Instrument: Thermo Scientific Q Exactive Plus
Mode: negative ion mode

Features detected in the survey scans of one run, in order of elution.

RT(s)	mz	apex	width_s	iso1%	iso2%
693	440.2112	3.0e5	3	26	-
693	420.2432	2.9e5	3	-	-
693	97.4397	2.7e5	2	-	-
693	565.2830	2.6e5	4	-	-
693	621.2939	1.3e5	2	-	-
693	284.1504	1.1e5	4	-	-
693	549.2811	1.0e5	3	-	-
694	511.3028	4.8e5	3	-	-
694	934.5898	4.8e5	3	52	-
694	516.2933	3.3e5	3	-	-
694	412.2160	1.4e5	4	38	-
694	594.2383	8.7e4	2	-	-
695	533.1666	3.7e5	4	24	-
695	459.0938	3.5e5	3	29	-
695	324.2182	3.0e5	4	25	-
695	537.2139	2.2e5	3	-	-
695	287.2229	2.1e5	4	-	-
695	599.2509	1.2e5	2	-	-
695	399.2218	9.6e4	3	-	-
695	96.9600	8.1e4	8	-	-
695	214.8801	5.0e5	14	-	-
695	452.3021	3.1e5	3	-	-
695	503.1196	2.6e5	4	25	-
695	216.8771	1.8e5	14	-	-
695	495.3332	1.7e5	5	30	-
695	241.8991	1.5e5	4	-	-
696	511.2736	3.3e5	4	27	-
696	554.3047	1.9e5	3	-	-
696	619.2925	1.5e5	3	-	-
696	371.2440	1.3e5	10	-	-
696	366.1748	1.2e5	3	-	-
697	610.3595	6.6e5	3	36	-
697	229.1446	3.2e5	3	-	-
697	465.3216	2.3e5	2	-	-
697	301.1560	1.3e5	3	-	-
697	523.3280	1.3e5	17	31	-
697	549.1252	1.2e5	3	-	-
697	593.1510	1.1e5	2	28	-
697	479.3013	1.1e5	10	36	26
697	393.2286	9.5e4	4	24	-
698	406.0417	6.9e5	4	-	-
698	497.3486	6.6e5	4	33	-
698	577.1930	2.9e5	4	36	-
698	399.1484	2.6e5	4	-	-
698	411.0335	1.5e5	3	-	-
698	328.0214	1.1e5	4	-	-
698	355.1675	9.0e5	5	40	-
698	427.2159	3.3e5	4	34	-
698	515.3045	3.2e5	13	29	-
698	711.3415	1.2e5	5	40	-
699	492.2966	8.3e5	3	30	-
699	470.2756	7.6e5	3	25	-
699	837.5982	5.9e5	3	-	-
699	443.2567	3.3e5	3	31	23
699	497.2944	3.2e5	5	-	-
699	553.2109	2.7e5	4	31	26
699	545.2788	2.5e5	3	26	-
699	507.2051	1.7e5	3	-	-
699	239.1290	1.5e5	3	-	-
699	97.4391	1.5e5	3	-	-
699	599.2512	1.2e5	3	-	-
699	492.2585	1.1e5	4	-	-
699	468.2424	9.6e4	3	-	-
699	543.2549	8.6e4	3	-	-
699	442.2801	8.4e4	5	-	-
700	571.2946	7.6e5	4	31	-
700	307.1190	4.4e5	3	-	-
700	621.2189	3.0e5	3	-	-
700	547.1456	2.5e5	4	24	-
700	405.2644	1.5e5	5	28	-
700	637.1771	1.1e5	5	26	-
700	342.1745	1.0e5	2	-	-
701	565.2838	6.7e5	5	34	-
701	423.2753	4.2e5	4	31	-
701	503.2325	8.4e4	3	-	-
701	665.2451	2.0e5	4	41	-
702	439.2702	4.5e5	4	23	-
702	591.1720	2.2e5	3	26	-
702	681.2036	1.1e5	4	30	-
702	589.3512	9.5e4	3	-	-
702	430.1177	9.2e4	4	-	-
702	461.2538	8.1e4	7	-	-
703	485.2218	2.3e5	3	31	-
703	709.2713	1.8e5	3	-	-
704	755.2990	8.2e5	3	37	12
704	419.2079	2.9e5	3	21	-
704	557.3152	1.4e5	11	35	-
704	257.1762	1.1e5	4	-	-
704	555.3182	8.3e4	7	-	-
704	541.3210	8.1e4	4	-	-
704	497.3488	6.0e5	4	30	-
704	399.2213	5.0e5	4	24	-
704	101.9809	2.8e5	8	-	-
704	635.1982	1.8e5	3	27	-
704	753.3199	1.6e5	3	-	-
704	207.9187	1.0e5	7	-	-
704	725.2301	9.6e4	5	-	-
705	799.3263	6.8e5	4	41	-
705	463.3070	4.2e5	4	-	-
705	525.2532	1.8e5	5	27	-
